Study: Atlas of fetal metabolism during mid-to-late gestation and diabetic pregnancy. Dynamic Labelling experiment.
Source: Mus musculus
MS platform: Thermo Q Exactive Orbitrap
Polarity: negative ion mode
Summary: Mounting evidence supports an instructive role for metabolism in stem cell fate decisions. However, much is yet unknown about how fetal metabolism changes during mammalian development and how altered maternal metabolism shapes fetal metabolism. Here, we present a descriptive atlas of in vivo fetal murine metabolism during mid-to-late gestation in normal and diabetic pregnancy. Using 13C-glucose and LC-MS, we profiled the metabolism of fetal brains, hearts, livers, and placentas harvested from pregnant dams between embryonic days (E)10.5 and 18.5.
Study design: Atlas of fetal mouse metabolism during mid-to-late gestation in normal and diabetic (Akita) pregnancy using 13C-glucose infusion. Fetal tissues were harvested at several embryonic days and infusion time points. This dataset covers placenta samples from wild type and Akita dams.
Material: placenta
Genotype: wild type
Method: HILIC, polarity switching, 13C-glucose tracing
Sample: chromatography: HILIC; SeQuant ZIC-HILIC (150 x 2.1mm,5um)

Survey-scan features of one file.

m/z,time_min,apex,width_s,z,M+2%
294.911,19.99,1.3e5,375,-,-
117.927,20.04,3.7e4,229,-,-
458.806,20.04,1.2e4,247,-,-
340.908,20.04,1.0e4,37,-,-
380.845,20.10,1.0e4,37,-,-
480.832,20.10,9.2e3,134,-,-
114.933,20.16,1.7e4,212,-,-
397.837,20.16,1.6e4,154,-,-
336.867,20.21,1.6e5,347,-,-
122.034,20.21,1.9e4,96,-,-
458.851,20.21,1.1e4,313,-,-
496.804,20.21,1.0e4,189,-,-
166.060,20.32,1.6e4,56,-,-
652.759,20.37,1.3e4,286,-,-
380.874,20.43,1.0e4,310,-,-
392.833,20.48,3.1e4,403,-,-
292.903,20.48,9.3e3,63,-,-
166.046,20.48,8.8e3,50,-,-
370.851,20.54,2.2e4,334,-,-
297.916,20.54,1.1e4,220,-,-
492.861,20.54,1.0e4,69,-,-
315.884,20.59,5.3e4,299,-,-
162.956,20.59,1.2e4,17,-,-
418.858,20.59,9.4e3,36,-,-
256.923,20.59,9.1e3,17,-,-
210.931,20.65,1.1e4,46,-,-
396.833,20.65,9.8e3,109,-,-
208.934,20.70,2.7e4,56,-,-
286.911,20.70,1.2e4,36,-,-
312.903,20.70,1.1e4,166,-,-
192.022,20.70,1.0e4,46,-,-
430.817,20.76,1.6e4,159,-,-
210.925,20.76,1.3e4,276,-,-
568.836,20.76,8.8e3,36,-,-
198.965,20.82,2.0e4,274,-,-
536.782,20.82,9.4e3,106,-,-
414.844,20.87,8.5e4,333,1,-
310.885,20.87,1.7e4,375,-,-
255.918,20.93,4.3e4,324,-,-
220.947,20.93,1.6e4,296,-,-
118.926,20.93,9.8e3,163,-,-
333.895,20.98,9.5e3,156,-,-
290.887,21.04,1.1e4,43,-,-
367.853,21.15,9.5e3,46,-,-
118.008,21.20,9.3e4,386,-,-
234.944,21.20,7.2e4,389,-,-
366.850,21.20,1.8e4,262,-,-
514.816,21.20,1.3e4,283,-,-
306.921,21.20,1.1e4,50,-,-
250.918,21.20,9.7e3,324,-,-
200.956,21.25,4.2e4,393,-,-
295.911,21.25,1.5e4,303,-,-
354.890,21.25,1.3e4,262,-,-
306.884,21.25,1.0e4,33,-,-
294.923,21.36,2.1e4,290,-,-
340.908,21.36,8.9e3,20,-,-
274.937,21.36,8.8e3,53,-,-
176.940,21.48,9.4e4,351,-,-
134.984,21.48,4.8e4,372,-,-
436.838,21.48,9.5e3,46,-,-
596.763,21.48,9.1e3,53,-,-
256.915,21.53,2.8e4,340,-,-
180.032,21.53,1.1e4,179,-,-
234.956,21.59,1.7e4,273,-,-
256.923,21.59,8.9e3,119,-,-
166.060,21.70,1.9e4,46,-,-
489.861,21.75,1.0e4,80,-,-
592.792,21.75,9.1e3,36,-,-
194.951,21.81,1.9e5,362,-,-
492.834,21.81,3.2e4,259,-,-
276.943,21.81,1.9e4,235,-,-
155.958,21.86,2.7e4,269,-,-
343.062,21.86,1.5e4,209,-,-
96.996,21.86,1.4e4,269,-,-
569.936,21.86,1.4e4,334,-,-
116.034,21.86,1.3e4,416,-,-
474.823,21.86,9.8e3,205,-,-
172.981,21.86,9.5e3,103,-,-
332.896,21.92,6.1e4,285,-,-
296.874,21.92,3.5e4,306,-,-
332.908,21.92,2.8e4,182,-,-
136.948,21.92,2.2e4,356,-,-
173.969,21.92,1.7e4,242,-,-
374.851,21.92,1.5e4,299,-,-
192.022,21.92,1.3e4,73,-,-
147.029,21.92,1.2e4,380,-,-
135.080,21.92,1.1e4,76,-,-
568.836,21.92,9.3e3,79,-,-
410.885,21.97,2.7e4,225,-,-
288.070,21.97,1.9e4,215,-,-
644.816,21.97,1.8e4,86,-,-
411.088,21.97,1.6e4,56,-,-
507.961,21.97,1.6e4,271,-,-
354.920,21.97,1.5e4,285,-,-
492.860,21.97,1.2e4,76,-,-
133.013,21.97,1.2e4,390,-,-
392.862,22.03,9.1e4,302,1,15
292.916,22.03,7.4e4,172,-,-
448.870,22.03,6.0e4,149,1,-
370.892,22.03,5.0e4,155,-,-
111.007,22.03,3.5e4,70,-,-
447.995,22.03,2.8e4,251,-,-
525.971,22.03,1.5e4,241,-,-
466.867,22.03,1.2e4,36,-,-
441.850,22.03,1.1e4,66,-,-
292.903,22.03,1.0e4,76,-,-
76.981,22.03,9.5e3,122,-,-
191.019,22.08,1.6e5,63,-,-
310.914,22.08,6.6e4,245,-,-
484.878,22.08,4.8e4,43,1,24
566.839,22.08,4.3e4,219,-,-
352.882,22.08,4.1e4,159,-,-
388.891,22.08,3.9e4,66,1,-
316.882,22.08,3.6e4,299,-,-
194.963,22.08,3.5e4,262,-,-
552.800,22.08,2.6e4,232,-,-
354.902,22.08,2.4e4,228,-,-
470.852,22.08,2.3e4,172,-,-
274.891,22.08,1.7e4,181,-,-
94.008,22.08,1.2e4,215,-,-
311.913,22.08,1.2e4,172,-,-
254.930,22.14,4.2e4,242,-,-
270.892,22.14,3.2e4,239,-,-
214.926,22.14,3.1e4,235,-,-
526.846,22.14,2.9e4,70,-,-
430.859,22.14,2.8e4,89,1,-
630.776,22.14,2.5e4,225,-,-
662.827,22.14,1.5e4,165,-,-
366.046,22.14,1.2e4,172,-,-
312.903,22.14,1.2e4,73,-,-
488.862,22.19,4.0e4,225,-,-
330.859,22.19,3.0e4,241,-,-
214.938,22.19,1.4e4,215,-,-
570.810,22.19,1.3e4,222,-,-
548.828,22.19,1.3e4,142,-,-
444.023,22.19,9.8e3,76,-,-
322.893,22.19,8.9e3,89,-,-
232.936,22.25,1.8e5,276,-,-
252.944,22.25,3.9e4,232,-,-
110.071,22.25,1.9e4,743,-,-
233.936,22.25,1.8e4,259,-,-
272.929,22.25,1.5e4,286,-,-
567.838,22.25,1.3e4,149,-,-
192.914,22.25,1.2e4,222,-,-
251.946,22.30,5.4e4,272,1,-
174.966,22.30,1.1e4,245,-,-
120.988,22.30,9.6e3,112,-,-
297.916,22.30,9.1e3,59,-,-
388.029,22.35,1.2e4,249,-,-
154.971,22.41,1.1e5,195,-,-
232.948,22.41,5.7e4,175,-,-
392.875,22.41,2.7e4,215,-,-
412.861,22.41,1.4e4,219,-,-
432.854,22.47,1.5e4,282,-,-
314.897,22.47,1.3e4,205,-,-
292.874,22.47,1.3e4,396,-,-
195.951,22.47,1.2e4,273,-,-
274.918,22.47,1.2e4,169,-,-
276.926,22.52,2.3e4,215,-,-
198.948,22.52,1.3e4,219,-,-
272.941,22.52,9.8e3,165,-,-
333.895,22.52,9.7e3,63,-,-
358.891,22.58,1.4e4,293,-,-
334.884,22.58,1.2e4,222,-,-
212.974,22.58,9.6e3,103,-,-
414.857,22.63,2.1e4,266,-,-
347.857,22.63,1.1e4,30,-,-
469.976,22.74,1.5e4,293,-,-
72.992,22.80,8.7e3,13,-,-
99.019,22.86,3.2e4,63,-,-
114.950,22.86,2.7e4,225,-,-
100.003,22.86,1.9e4,105,-,-
140.045,22.86,1.5e4,119,-,-
155.045,22.86,1.3e4,136,-,-
334.895,22.91,7.0e4,23,-,-
122.034,22.91,6.4e4,56,-,-
125.034,22.91,5.6e4,129,-,-
268.924,22.91,4.5e4,33,-,-
121.039,22.91,4.4e4,43,-,-
312.913,22.91,3.9e4,30,-,-
113.034,22.91,3.5e4,119,-,-
95.024,22.91,3.1e4,79,-,-
108.019,22.91,2.8e4,46,-,-
92.024,22.91,2.8e4,92,-,-
123.019,22.91,2.6e4,66,-,-
119.024,22.91,2.6e4,40,-,-
152.045,22.91,2.5e4,56,-,-
400.867,22.91,2.5e4,16,-,-
97.039,22.91,2.5e4,46,-,-
139.050,22.91,2.3e4,43,-,-
138.029,22.91,2.2e4,46,-,-
164.045,22.91,2.2e4,56,-,-
149.045,22.91,2.2e4,43,-,-
166.045,22.91,1.7e4,63,-,-
141.029,22.91,1.6e4,66,-,-
153.029,22.91,1.3e4,89,-,-
120.019,22.91,1.1e4,50,-,-
127.013,22.91,1.0e4,89,-,-
312.010,22.96,1.1e5,26,-,-
173.956,22.96,1.1e5,26,1,-
294.902,22.96,8.1e4,23,-,-
148.050,22.96,6.2e4,56,-,-
134.972,22.96,6.1e4,46,-,-
377.982,22.96,6.1e4,26,-,-
136.050,22.96,5.4e4,59,-,-
290.028,22.96,4.5e4,36,-,-
417.974,22.96,3.4e4,23,-,-
110.035,22.96,3.0e4,123,-,-
272.018,22.96,2.8e4,36,-,-
260.928,22.96,2.8e4,36,-,-
277.924,22.96,2.7e4,26,-,-
166.060,22.96,2.6e4,86,-,-
350.869,22.96,2.6e4,23,-,-
234.932,22.96,2.5e4,30,-,-
160.050,22.96,2.4e4,26,-,-
124.050,22.96,2.4e4,116,-,-
416.840,22.96,2.4e4,20,-,-
547.953,22.96,2.3e4,306,-,-
150.029,22.96,1.9e4,56,-,-
393.955,22.96,1.7e4,23,-,-
151.050,22.96,1.6e4,112,-,-
282.910,22.96,1.6e4,16,-,-
250.036,22.96,1.4e4,285,-,-
110.043,22.96,1.1e4,33,-,-
325.183,23.02,2.0e5,16,-,-
305.215,23.02,1.4e5,16,-,-
207.138,23.02,1.2e5,13,-,-
281.248,23.02,1.1e5,16,-,-
339.199,23.02,9.6e4,16,-,-
174.953,23.02,8.0e4,26,-,-
253.144,23.02,7.5e4,13,-,-
155.945,23.02,7.2e4,23,-,-
194.939,23.02,6.3e4,29,-,-
473.281,23.02,6.1e4,16,-,-
134.035,23.02,5.3e4,96,-,-
269.248,23.02,4.9e4,16,-,-
156.943,23.02,4.8e4,23,-,-
156.954,23.02,4.4e4,23,-,-
281.150,23.02,4.2e4,19,-,-
319.230,23.02,4.1e4,16,-,-
163.061,23.02,4.0e4,39,-,-
118.003,23.02,3.7e4,13,-,-
233.923,23.02,3.7e4,19,-,-
299.258,23.02,3.7e4,19,-,-
360.887,23.02,3.7e4,19,-,-
234.149,23.02,3.6e4,13,-,-
297.242,23.02,3.2e4,16,-,-
266.151,23.02,3.1e4,13,-,-
151.075,23.02,3.0e4,19,-,-
207.011,23.02,3.0e4,13,-,-
175.061,23.02,2.7e4,43,-,-
189.077,23.02,2.2e4,46,-,-
133.990,23.02,2.1e4,26,-,-
133.039,23.02,1.9e4,39,-,-
146.034,23.02,1.8e4,69,-,-
116.024,23.02,1.6e4,63,-,-
176.928,23.02,1.6e4,36,-,-
135.055,23.02,1.5e4,73,-,-
518.818,23.02,1.5e4,33,-,-
178.061,23.02,1.5e4,73,-,-
436.868,23.02,1.4e4,312,-,-
94.028,23.02,1.4e4,145,-,-
498.831,23.02,1.3e4,33,-,-
97.028,23.02,1.0e4,43,-,-
72.008,23.02,1.0e4,36,-,-
277.183,23.07,2.1e5,16,1,-
291.199,23.07,1.8e5,16,-,-
170.117,23.07,1.7e5,19,-,-
220.146,23.07,1.3e5,16,-,-
226.180,23.07,1.1e5,16,-,-
297.152,23.07,9.2e4,16,-,-
272.882,23.07,7.2e4,23,-,-
208.933,23.07,5.7e4,19,-,-
195.905,23.07,5.3e4,23,-,-
292.891,23.07,5.3e4,26,-,-
276.196,23.07,4.5e4,13,-,-
145.051,23.07,4.1e4,23,-,-
380.861,23.07,3.6e4,26,-,-
420.853,23.07,3.2e4,19,-,-
131.035,23.07,2.9e4,26,-,-
286.911,23.07,2.5e4,13,-,-
274.181,23.07,2.5e4,13,-,-
140.985,23.07,2.5e4,23,-,-
310.901,23.07,2.3e4,26,-,-
194.081,23.07,2.2e4,19,-,-
162.066,23.07,2.1e4,49,-,-
398.872,23.07,2.1e4,26,-,-
210.930,23.07,2.1e4,19,-,-
192.910,23.07,1.9e4,13,-,-
199.006,23.07,1.9e4,23,-,-
273.882,23.07,1.8e4,29,-,-
177.077,23.07,1.5e4,59,-,-
321.894,23.07,1.4e4,26,-,-
458.838,23.07,1.1e4,33,-,-
202.072,23.07,1.1e4,72,-,-
172.061,23.07,1.1e4,26,-,-
418.858,23.07,9.3e3,152,-,-
484.878,23.12,9.0e4,23,1,17
235.180,23.12,8.0e4,19,-,-
358.879,23.12,7.1e4,80,-,-
331.266,23.12,6.8e4,63,1,-
133.064,23.12,6.0e4,16,-,-
562.855,23.12,2.7e4,23,-,-
496.836,23.12,2.5e4,43,-,-
436.856,23.12,1.2e4,104,-,-
141.065,23.12,9.2e3,113,-,-
191.018,23.18,5.9e4,43,-,-
388.891,23.18,4.1e4,33,-,-
136.942,23.18,4.1e4,33,-,-
108.020,23.18,3.6e4,23,-,-
343.062,23.18,3.5e4,43,-,-
411.088,23.18,3.0e4,43,-,-
127.947,23.18,2.8e4,36,-,-
125.899,23.18,2.7e4,26,-,-
466.867,23.18,2.0e4,23,-,-
492.864,23.18,1.3e4,33,-,-
509.877,23.18,9.4e3,30,-,-
418.846,23.18,8.9e3,63,-,-
163.111,23.23,2.1e5,13,-,-
123.901,23.23,7.8e4,30,-,-
186.517,23.23,3.8e4,33,-,-
248.972,23.23,3.5e4,16,-,-
432.897,23.23,2.4e4,43,-,-
105.935,23.23,2.2e4,36,-,-
96.959,23.23,2.1e4,493,-,-
474.841,23.23,1.8e4,33,-,-
141.001,23.23,1.6e4,70,-,-
414.874,23.23,1.4e4,30,-,-
155.000,23.23,1.4e4,43,-,-
132.866,23.23,1.3e4,16,-,-
127.896,23.23,1.1e4,20,-,-
140.009,23.23,1.1e4,30,-,-
246.056,23.23,1.1e4,13,-,-
336.897,23.29,1.6e5,86,1,14
335.901,23.29,4.5e4,73,-,-
510.874,23.29,3.9e4,39,1,-
398.020,23.29,2.1e4,87,-,-
588.851,23.29,2.1e4,40,-,-
395.867,23.29,1.3e4,43,-,-
107.933,23.29,9.5e3,17,-,-
114.935,23.34,1.4e5,30,-,-
396.864,23.34,4.7e4,46,1,-
184.937,23.34,3.7e4,121,-,-
234.913,23.34,1.4e4,26,-,-
174.946,23.34,1.2e4,33,-,-
108.055,23.34,1.0e4,157,-,-
242.103,23.34,9.0e3,20,-,-
116.933,23.40,6.4e4,30,-,-
124.006,23.40,3.6e4,212,-,-
125.899,23.40,2.3e4,33,-,-
187.515,23.40,1.7e4,30,-,-
292.061,23.40,1.3e4,33,-,-
359.879,23.40,1.2e4,191,-,-
137.939,23.45,1.5e5,101,-,-
396.024,23.45,4.8e4,87,-,-
109.941,23.45,3.3e4,94,-,-
139.937,23.45,2.1e4,94,-,-
94.976,23.45,1.9e4,463,-,-
186.932,23.45,1.7e4,90,-,-
111.936,23.51,1.2e4,111,-,-
439.874,23.57,2.2e4,185,-,-
441.870,23.68,1.4e4,175,-,-
180.032,23.73,5.4e4,108,-,-
152.037,23.73,1.6e4,88,-,-
404.032,23.79,1.1e4,37,-,-
96.055,23.79,8.8e3,85,-,-
385.018,23.84,1.1e4,47,-,-
405.029,23.90,3.9e4,50,1,-
145.050,23.90,1.7e4,54,-,-
462.995,23.90,1.2e4,40,-,-
308.972,23.96,3.0e4,60,-,-
403.029,24.01,4.6e4,60,-,-
306.972,24.01,3.7e4,60,-,-
440.871,24.07,4.6e4,195,-,-
544.844,24.18,9.5e3,138,-,-
94.982,24.24,1.3e4,41,-,-
131.034,24.29,1.3e4,58,-,-
483.881,24.35,1.3e4,195,-,-
303.927,24.35,1.0e4,215,-,-
381.904,24.46,1.4e4,192,-,-
108.020,24.75,1.6e4,202,-,-
382.205,24.75,8.6e3,125,-,-
145.050,24.80,2.0e4,205,-,-
346.934,24.92,1.2e4,209,-,-
131.034,25.03,1.1e4,135,-,-
424.911,25.03,9.5e3,145,-,-
94.982,25.14,1.0e4,27,-,-
167.052,25.42,1.7e4,181,-,-
166.047,25.64,1.3e4,37,-,-
167.052,25.70,1.4e4,20,-,-
131.035,25.70,1.1e4,107,-,-
133.039,26.38,8.9e3,128,-,-
145.050,26.60,1.8e4,43,-,-
125.899,27.60,9.5e3,50,-,-
